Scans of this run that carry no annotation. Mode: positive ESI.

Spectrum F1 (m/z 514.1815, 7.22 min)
- 209.052/61
- 288.217/114
- 306.202/999
- 307.222/171

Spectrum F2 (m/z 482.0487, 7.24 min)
- 345.133/459
- 357.082/192
- 368.185/341
- 375.096/223
- 386.164/886
- 387.110/249
- 428.202/247
- 446.186/383
- 447.135/195
- 464.184/999

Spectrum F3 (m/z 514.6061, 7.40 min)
- 209.040/94
- 288.192/127
- 306.224/999
- 307.245/195

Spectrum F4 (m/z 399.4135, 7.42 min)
- 241.055/67
- 243.108/215
- 294.122/117
- 311.157/63
- 321.152/125
- 339.128/999
- 340.132/144
- 371.154/134

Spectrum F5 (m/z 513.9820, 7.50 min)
- 209.093/40
- 286.224/45
- 304.210/999
- 305.189/277
- 306.237/153

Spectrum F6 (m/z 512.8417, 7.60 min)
- 209.080/101
- 286.202/93
- 288.233/59
- 304.223/999
- 305.238/217
- 306.203/457

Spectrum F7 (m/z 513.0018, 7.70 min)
- 209.084/117
- 278.231/156
- 286.211/108
- 288.254/106
- 304.231/909
- 305.211/171
- 306.208/999
- 307.183/48

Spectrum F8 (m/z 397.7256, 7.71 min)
- 151.082/340
- 231.102/170
- 241.061/256
- 243.074/538
- 292.083/217
- 294.118/176
- 319.104/171
- 321.083/162
- 337.135/383
- 339.143/999

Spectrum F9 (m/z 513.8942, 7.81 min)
- 209.105/99
- 276.173/104
- 286.189/61
- 288.236/107
- 304.200/489
- 305.269/125
- 306.218/999
- 307.166/131

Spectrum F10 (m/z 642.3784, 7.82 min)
- 190.987/73
- 209.051/276
- 226.037/42
- 432.332/41
- 434.153/999
- 435.153/288

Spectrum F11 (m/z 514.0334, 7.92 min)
- 190.139/81
- 209.075/88
- 270.222/239
- 288.212/999
- 289.205/203
- 304.210/265
- 305.206/74
- 306.218/780
- 307.207/154
- 496.320/70

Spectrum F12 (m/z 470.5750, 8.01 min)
- 209.076/172
- 244.193/133
- 262.199/999
- 263.164/187

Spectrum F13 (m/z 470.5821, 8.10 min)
- 209.083/147
- 244.208/148
- 262.211/999
- 263.200/185

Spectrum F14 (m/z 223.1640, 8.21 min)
- 145.053/54
- 175.115/76
- 181.072/210
- 205.092/999
- 206.025/118

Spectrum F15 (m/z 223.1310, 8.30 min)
- 181.032/377
- 205.070/999

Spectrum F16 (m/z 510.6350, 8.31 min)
- 289.074/137
- 304.209/378
- 373.154/326
- 396.197/235
- 403.162/218
- 414.214/583
- 415.195/194
- 474.209/342
- 492.244/999
- 493.255/338

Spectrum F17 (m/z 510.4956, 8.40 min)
- 304.219/200
- 373.162/435
- 385.162/206
- 396.209/172
- 403.121/175
- 414.207/613
- 415.214/159
- 474.219/409
- 492.214/999
- 493.198/262

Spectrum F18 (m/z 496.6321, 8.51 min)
- 209.055/124
- 270.204/88
- 288.203/999
- 289.206/207

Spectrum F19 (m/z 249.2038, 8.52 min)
- 205.959/637
- 218.897/503
- 233.051/999
- 234.053/368

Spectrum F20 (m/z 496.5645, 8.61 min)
- 209.048/117
- 270.257/69
- 288.207/999
- 289.188/172
- 290.206/51

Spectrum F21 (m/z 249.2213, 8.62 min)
- 201.147/103
- 202.834/146
- 214.148/96
- 218.990/118
- 229.989/65
- 233.096/999

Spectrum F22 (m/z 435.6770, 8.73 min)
- 209.071/790
- 210.038/78
- 227.065/44
- 375.069/81
- 417.081/999
- 418.084/136

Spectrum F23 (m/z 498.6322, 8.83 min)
- 209.071/119
- 272.233/102
- 290.238/999
- 291.213/230

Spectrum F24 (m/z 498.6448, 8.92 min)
- 209.066/126
- 272.227/66
- 290.229/999
- 291.208/210

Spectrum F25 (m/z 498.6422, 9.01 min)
- 209.054/135
- 262.214/118
- 272.245/95
- 290.225/999
- 291.226/210

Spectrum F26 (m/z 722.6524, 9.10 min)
- 209.067/999
- 210.112/87
- 288.166/48
- 306.257/147
- 417.073/884
- 418.128/164
- 514.284/800
- 515.248/254
- 680.290/44

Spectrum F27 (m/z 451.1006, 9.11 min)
- 167.069/160
- 191.063/106
- 209.044/999
- 209.997/51
- 270.089/85
- 409.048/79
- 433.117/52

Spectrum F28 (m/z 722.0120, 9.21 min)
- 209.051/788
- 210.052/94
- 288.221/56
- 290.230/61
- 304.197/102
- 306.255/78
- 417.063/999
- 418.128/181
- 514.288/306
- 515.318/76

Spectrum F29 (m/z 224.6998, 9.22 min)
- 177.100/224
- 181.048/427
- 182.178/108
- 183.087/243
- 201.085/79
- 205.027/999
- 207.044/688
- 208.176/255
- 209.078/70
- 210.022/65

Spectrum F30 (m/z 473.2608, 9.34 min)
- 207.074/186
- 225.069/118
- 249.072/179
- 263.241/108
- 265.087/131
- 291.079/999
- 292.085/189
- 293.083/122
- 455.142/200
- 457.099/134

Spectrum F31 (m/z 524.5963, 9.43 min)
- 209.053/81
- 237.053/71
- 288.260/507
- 289.244/76
- 298.289/47
- 316.245/999
- 317.239/201
- 318.264/43

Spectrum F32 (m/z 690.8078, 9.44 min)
- 272.295/220
- 290.230/999
- 291.226/172
- 365.260/48
- 383.109/567
- 384.088/100
- 401.118/819
- 402.116/119

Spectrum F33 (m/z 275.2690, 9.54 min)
- 103.115/282
- 205.004/434
- 206.242/207
- 213.053/157
- 232.989/175
- 245.058/811
- 246.019/868
- 247.179/661
- 259.030/999
- 260.022/176

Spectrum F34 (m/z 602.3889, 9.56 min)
- 559.063/41
- 572.076/56
- 573.070/103
- 587.087/999
- 588.063/354
- 589.054/73

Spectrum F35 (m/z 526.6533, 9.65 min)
- 209.078/111
- 300.291/79
- 318.272/999
- 319.273/220

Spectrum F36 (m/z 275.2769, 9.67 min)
- 105.087/897
- 187.178/741
- 201.147/607
- 230.022/694
- 246.022/606
- 246.996/693
- 255.304/999
- 256.135/914
- 259.207/958
- 263.116/546

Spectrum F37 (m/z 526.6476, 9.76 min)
- 209.072/98
- 237.086/62
- 272.265/52
- 290.211/384
- 291.222/59
- 300.237/65
- 318.271/999
- 319.275/188

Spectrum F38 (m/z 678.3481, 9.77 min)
- 209.032/739
- 210.036/212
- 365.022/144
- 417.057/999
- 457.123/155
- 480.245/133
- 631.346/199
- 632.288/145
- 660.223/183
- 661.247/259

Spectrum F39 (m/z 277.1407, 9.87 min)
- 207.115/132
- 208.959/98
- 221.105/100
- 229.175/126
- 233.048/999
- 233.968/113
- 248.010/226
- 259.155/177
- 260.143/144
- 261.154/516

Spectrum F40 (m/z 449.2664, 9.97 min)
- 205.070/94
- 209.062/125
- 223.055/999
- 224.066/117
- 241.062/183

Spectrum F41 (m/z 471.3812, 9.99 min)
- 231.024/793
- 232.095/52
- 245.044/805
- 246.007/84
- 263.004/46
- 429.136/999
- 430.155/240

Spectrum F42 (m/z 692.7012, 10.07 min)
- 195.037/82
- 209.051/805
- 210.035/129
- 272.247/227
- 290.268/999
- 291.227/151
- 371.131/74
- 403.031/186
- 498.268/113
- 510.282/73

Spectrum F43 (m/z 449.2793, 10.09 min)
- 205.075/82
- 209.060/89
- 223.066/999
- 224.082/105
- 241.039/136

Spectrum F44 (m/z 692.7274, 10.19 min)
- 195.062/104
- 209.051/999
- 221.085/125
- 272.204/217
- 277.122/133
- 290.237/800
- 291.240/192
- 383.103/150
- 485.140/350
- 498.209/123

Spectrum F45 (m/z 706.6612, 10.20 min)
- 209.041/999
- 210.068/112
- 290.191/116
- 385.063/53
- 417.090/535
- 418.090/89

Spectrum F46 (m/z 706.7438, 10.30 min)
- 209.045/999
- 210.044/126
- 416.711/103
- 417.100/924
- 418.075/92
- 419.146/44

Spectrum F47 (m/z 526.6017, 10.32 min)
- 209.040/191
- 290.201/41
- 300.249/77
- 318.284/999
- 319.272/210

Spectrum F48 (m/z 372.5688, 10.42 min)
- 116.140/719
- 117.099/44
- 265.308/45
- 282.252/438
- 283.253/103
- 300.282/999
- 301.219/138
- 336.269/95
- 354.354/233
- 355.317/46

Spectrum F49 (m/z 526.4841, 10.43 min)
- 209.058/151
- 290.211/99
- 300.342/99
- 318.248/999
- 319.254/277
- 508.351/44

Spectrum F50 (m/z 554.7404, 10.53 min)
- 237.067/122
- 300.259/97
- 318.239/999
- 319.279/234

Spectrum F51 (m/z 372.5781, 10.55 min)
- 116.153/639
- 117.145/141
- 282.252/369
- 283.256/505
- 300.270/999
- 301.313/248
- 336.339/167
- 353.213/133
- 354.336/478
- 355.301/268

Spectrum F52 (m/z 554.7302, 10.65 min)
- 237.066/103
- 300.266/102
- 318.274/999
- 319.284/218
- 346.249/63
- 348.265/40

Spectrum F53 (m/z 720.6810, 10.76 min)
- 209.058/919
- 210.072/91
- 221.093/79
- 290.201/83
- 300.266/225
- 318.276/999
- 319.322/197
- 371.071/118
- 403.047/255
- 538.322/72

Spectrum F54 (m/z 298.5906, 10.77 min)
- 105.050/188
- 117.084/289
- 183.115/432
- 186.053/205
- 201.179/261
- 209.178/230
- 235.210/401
- 238.272/281
- 255.172/347
- 279.197/999

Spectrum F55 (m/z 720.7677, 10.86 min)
- 209.052/640
- 221.141/68
- 290.265/159
- 300.346/138
- 318.270/999
- 319.273/185
- 371.128/68
- 401.104/88
- 403.100/184
- 526.269/95

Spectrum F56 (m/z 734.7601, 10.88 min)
- 209.059/843
- 210.062/71
- 318.235/55
- 417.077/999
- 418.019/168

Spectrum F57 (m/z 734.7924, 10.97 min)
- 209.031/994
- 209.976/90
- 237.104/352
- 417.107/999
- 418.076/243
- 444.724/76
- 445.118/345
- 446.108/95
- 526.306/163
- 527.403/87

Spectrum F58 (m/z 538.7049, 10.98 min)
- 208.982/49
- 223.058/186
- 282.132/187
- 283.087/46
- 371.162/42
- 426.034/72
- 519.066/999
- 520.065/310
- 521.060/509
- 522.030/141

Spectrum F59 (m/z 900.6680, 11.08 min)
- 290.197/124
- 391.104/42
- 403.043/999
- 404.101/142
- 608.967/48

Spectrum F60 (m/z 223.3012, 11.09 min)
- 122.080/152
- 123.096/137
- 165.062/289
- 181.044/244
- 183.032/256
- 199.022/96
- 200.866/109
- 203.803/71
- 204.026/74
- 205.028/999

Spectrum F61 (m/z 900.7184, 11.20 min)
- 290.231/164
- 401.117/171
- 403.076/820
- 404.066/123
- 431.112/999
- 432.140/146
- 483.186/157
- 611.125/130
- 637.098/120
- 691.233/180

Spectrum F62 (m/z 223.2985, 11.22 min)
- 122.074/242
- 164.975/154
- 177.170/124
- 179.190/95
- 181.012/561
- 183.053/113
- 197.904/64
- 201.053/75
- 205.002/999
- 206.995/65

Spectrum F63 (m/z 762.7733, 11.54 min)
- 209.026/146
- 219.046/210
- 237.095/768
- 238.057/130
- 318.225/76
- 417.160/75
- 445.128/999
- 446.135/95
- 526.266/57
- 554.344/66

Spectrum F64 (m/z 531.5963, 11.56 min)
- 165.915/108
- 233.076/138
- 349.169/252
- 359.118/118
- 478.397/113
- 501.773/122
- 512.320/999
- 513.221/137
- 514.255/236
- 515.156/131

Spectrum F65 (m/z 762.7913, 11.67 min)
- 208.970/268
- 219.039/165
- 237.095/403
- 302.053/44
- 445.111/999
- 446.004/179
- 568.054/48
- 699.168/53
- 752.178/43

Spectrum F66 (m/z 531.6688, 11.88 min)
- 305.022/214
- 311.210/551
- 331.178/137
- 349.142/617
- 424.334/339
- 443.241/503
- 487.294/999
- 489.397/197
- 513.084/99
- 514.209/190

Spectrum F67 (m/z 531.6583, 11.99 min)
- 191.084/241
- 270.186/636
- 288.145/999
- 306.187/449
- 349.070/262
- 425.242/244
- 495.902/208
- 500.522/222
- 512.435/394
- 513.374/194

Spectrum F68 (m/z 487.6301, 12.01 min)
- 209.060/384
- 222.930/291
- 275.071/274
- 303.186/769
- 307.109/999
- 426.964/437
- 467.919/297
- 468.310/295
- 469.301/381
- 470.319/405

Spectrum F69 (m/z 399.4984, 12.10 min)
- 243.077/241
- 271.220/239
- 273.104/345
- 295.172/298
- 313.151/693
- 327.323/356
- 339.150/665
- 379.296/999
- 380.150/573
- 381.226/624

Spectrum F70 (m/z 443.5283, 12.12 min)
- 186.156/999
- 187.191/139
- 261.111/117
- 282.279/135
- 300.357/380
- 412.833/128
- 414.893/132
- 423.239/141
- 424.351/248
- 425.181/246

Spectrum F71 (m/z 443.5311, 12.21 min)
- 310.119/999
- 311.152/418
- 368.698/208
- 369.091/194
- 385.238/276
- 412.841/371
- 424.188/231
- 425.287/696
- 427.102/313
- 427.281/202

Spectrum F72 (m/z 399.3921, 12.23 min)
- 240.303/355
- 294.159/358
- 311.148/305
- 321.078/341
- 339.137/999
- 362.181/252
- 379.214/627
- 380.359/368
- 381.239/511
- 382.304/298

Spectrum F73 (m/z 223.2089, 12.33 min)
- 122.130/254
- 147.044/283
- 165.129/129
- 179.020/156
- 181.079/354
- 190.991/116
- 200.930/151
- 205.082/999
- 206.961/194
- 220.747/123

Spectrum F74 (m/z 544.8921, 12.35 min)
- 190.083/85
- 270.200/476
- 271.254/134
- 288.204/999
- 289.248/152
- 526.425/414
- 527.478/212
- 528.284/42

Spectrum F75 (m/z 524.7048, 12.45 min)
- 313.291/720
- 314.251/191
- 318.334/107
- 331.263/108
- 357.684/119
- 358.256/85
- 359.199/999
- 359.694/225
- 360.174/392
- 479.114/87

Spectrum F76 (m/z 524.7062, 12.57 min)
- 209.081/107
- 300.208/73
- 318.257/999
- 327.133/183
- 342.143/259
- 377.226/104
- 444.167/82
- 479.302/148
- 506.240/90
- 509.224/115

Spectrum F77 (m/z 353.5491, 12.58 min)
- 175.087/131
- 291.070/194
- 307.990/160
- 309.019/149
- 310.179/133
- 311.201/181
- 332.105/232
- 334.158/999
- 335.280/378
- 336.022/153

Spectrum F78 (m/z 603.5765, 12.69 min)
- 393.080/735
- 394.095/538
- 515.241/439
- 541.428/431
- 556.647/487
- 559.299/999
- 560.366/449
- 568.554/440
- 584.069/475
- 584.950/533

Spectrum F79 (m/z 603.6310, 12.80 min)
- 290.334/507
- 303.241/360
- 365.203/999
- 389.139/321
- 393.122/577
- 394.137/534
- 511.793/893
- 534.743/418
- 555.974/414
- 584.273/337

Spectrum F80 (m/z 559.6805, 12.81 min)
- 349.173/238
- 350.225/214
- 351.116/222
- 396.241/217
- 439.147/270
- 506.836/999
- 514.975/288
- 518.577/343
- 540.147/331
- 544.655/260

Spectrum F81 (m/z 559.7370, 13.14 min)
- 302.115/604
- 305.334/880
- 307.209/211
- 337.084/506
- 349.222/999
- 502.272/356
- 515.449/969
- 516.399/439
- 530.085/563
- 541.367/484

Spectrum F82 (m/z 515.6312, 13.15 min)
- 287.053/500
- 303.053/429
- 493.351/583
- 493.837/377
- 494.284/869
- 495.362/999
- 496.067/759
- 496.487/652
- 499.209/323
- 510.881/399

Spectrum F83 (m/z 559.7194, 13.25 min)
- 439.296/916
- 500.428/509
- 507.803/560
- 515.330/999
- 532.272/541
- 542.332/637
- 548.824/699
- 549.395/738
- 550.303/542
- 551.710/641

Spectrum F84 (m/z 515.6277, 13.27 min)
- 306.237/85
- 307.182/55
- 347.145/42
- 395.298/999
- 396.275/212
- 435.318/254
- 436.225/71
- 471.315/42
- 496.346/108

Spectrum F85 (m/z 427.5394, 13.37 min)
- 173.093/282
- 283.156/549
- 301.117/313
- 337.201/317
- 379.331/492
- 381.304/486
- 407.234/550
- 408.300/669
- 409.327/999
- 410.266/458

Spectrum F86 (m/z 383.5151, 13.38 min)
- 222.959/112
- 306.023/164
- 307.900/172
- 340.209/233
- 341.137/999
- 359.674/128
- 360.203/198
- 361.207/149
- 365.342/131
- 366.696/121

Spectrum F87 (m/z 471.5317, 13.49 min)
- 209.086/346
- 244.236/254
- 262.194/999
- 300.204/239
- 341.078/230
- 379.264/221
- 413.217/240
- 429.219/372
- 439.164/259
- 452.207/312

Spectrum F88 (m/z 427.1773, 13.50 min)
- 281.228/162
- 285.099/128
- 339.089/165
- 380.274/147
- 381.314/204
- 391.298/284
- 392.224/183
- 407.261/340
- 409.318/999
- 410.223/201

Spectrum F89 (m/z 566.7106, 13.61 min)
- 341.281/709
- 342.397/146
- 387.231/999
- 387.707/424
- 388.214/386
- 388.758/69
- 389.291/63
- 417.091/76
- 507.223/93
- 509.221/109

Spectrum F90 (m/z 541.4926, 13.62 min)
- 223.063/337
- 245.038/999
- 246.093/212
- 256.241/402
- 283.197/80
- 284.267/203
- 311.284/657
- 312.277/96
- 319.199/49
- 485.340/437

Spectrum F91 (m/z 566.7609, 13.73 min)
- 223.073/82
- 327.161/166
- 356.343/107
- 387.247/151
- 387.708/70
- 511.381/288
- 547.434/134
- 548.463/230
- 549.352/77
- 551.341/999

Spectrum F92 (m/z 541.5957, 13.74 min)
- 223.084/242
- 245.019/470
- 256.301/744
- 283.187/164
- 311.307/999
- 485.309/621
- 522.023/417
- 523.063/376
- 523.497/140
- 524.134/181

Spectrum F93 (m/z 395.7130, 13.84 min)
- 251.162/304
- 269.179/462
- 271.227/135
- 293.224/422
- 307.231/229
- 311.202/999
- 312.176/171
- 325.184/118
- 377.288/870
- 378.323/174

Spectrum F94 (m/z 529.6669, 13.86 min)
- 318.295/437
- 319.242/608
- 320.189/560
- 411.313/999
- 420.244/254
- 483.246/511
- 487.403/397
- 510.226/377
- 511.334/568
- 512.309/462

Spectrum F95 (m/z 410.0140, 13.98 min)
- 189.048/226
- 269.099/134
- 283.127/320
- 284.145/311
- 285.146/999
- 286.050/107
- 321.189/163
- 339.175/176
- 340.151/93
- 391.277/130

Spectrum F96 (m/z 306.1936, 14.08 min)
- 190.105/113
- 270.210/149
- 286.199/354
- 287.117/79
- 288.218/999
- 289.215/62

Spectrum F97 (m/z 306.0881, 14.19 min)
- 190.085/148
- 270.258/159
- 286.217/401
- 287.238/110
- 288.207/999
- 289.175/49

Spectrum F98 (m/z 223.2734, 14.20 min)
- 122.046/999
- 137.116/166
- 177.005/250
- 181.095/581
- 183.078/164
- 201.014/251
- 202.928/156
- 203.183/208
- 205.032/983
- 207.015/301

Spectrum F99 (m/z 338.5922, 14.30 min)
- 121.138/100
- 135.137/128
- 163.163/126
- 212.201/79
- 221.136/71
- 254.266/75
- 303.283/999
- 304.286/278
- 321.320/920
- 322.330/208

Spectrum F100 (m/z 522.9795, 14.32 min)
- 208.992/48
- 223.029/128
- 245.007/297
- 263.004/77
- 270.297/999
- 271.328/143
- 296.260/61
- 299.258/196
- 477.239/76
- 481.366/48

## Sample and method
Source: Fungi
Mass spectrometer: amaZon X
Preparation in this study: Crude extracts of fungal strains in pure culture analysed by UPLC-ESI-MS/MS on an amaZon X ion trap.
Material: crude extract of pure fungal culture
Method: UPLC-ESI-MS/MS, amaZon X
Setting: root endosphere isolate
Title: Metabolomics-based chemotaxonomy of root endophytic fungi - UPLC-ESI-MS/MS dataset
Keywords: Endophytes, Fungi
